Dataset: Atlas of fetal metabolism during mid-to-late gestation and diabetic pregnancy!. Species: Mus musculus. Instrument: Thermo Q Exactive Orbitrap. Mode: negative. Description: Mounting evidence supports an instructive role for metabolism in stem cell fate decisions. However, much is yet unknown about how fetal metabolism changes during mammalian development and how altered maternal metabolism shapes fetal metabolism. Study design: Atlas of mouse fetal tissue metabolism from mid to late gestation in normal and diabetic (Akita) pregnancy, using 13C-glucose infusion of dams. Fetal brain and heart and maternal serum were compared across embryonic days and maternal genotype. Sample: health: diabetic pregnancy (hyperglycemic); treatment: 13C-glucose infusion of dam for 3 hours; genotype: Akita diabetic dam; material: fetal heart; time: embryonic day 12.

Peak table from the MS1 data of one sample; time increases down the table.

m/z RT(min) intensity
302.0505 12.59 2.6e4
276.9308 12.59 2.3e4
364.0244 12.59 1.5e4
159.5259 12.59 1.2e4
372.9988 12.59 8.3e3
341.0562 12.59 8.0e3
498.1248 12.59 7.7e3
258.9198 12.64 2.4e4
391.0005 12.64 1.3e4
244.1649 12.64 1.0e4
241.9929 12.64 1.0e4
138.9859 12.70 3.5e4
160.9680 12.70 2.3e4
306.1658 12.70 2.1e4
163.9859 12.70 1.0e4
198.9527 12.75 8.1e4
182.9369 12.75 6.2e4
220.9348 12.75 5.0e4
237.9064 12.75 9.7e3
298.9121 12.81 2.9e4
164.9823 12.81 2.4e4
116.9134 12.81 1.0e4
242.9600 12.86 8.3e3
137.9895 12.86 7.6e3
341.1903 12.92 2.3e4
173.1287 12.92 1.7e4
182.9411 12.92 1.3e4
112.9357 12.92 1.2e4
120.0438 12.92 8.4e3
184.9259 12.92 8.2e3
271.0803 12.97 4.5e4
182.0081 12.97 2.1e4
225.9980 12.97 1.9e4
182.9759 12.97 1.9e4
400.9951 12.97 1.3e4
406.1722 12.97 9.5e3
373.0643 12.97 9.5e3
313.0208 12.97 8.9e3
264.1593 12.97 8.4e3
331.0088 12.97 8.1e3
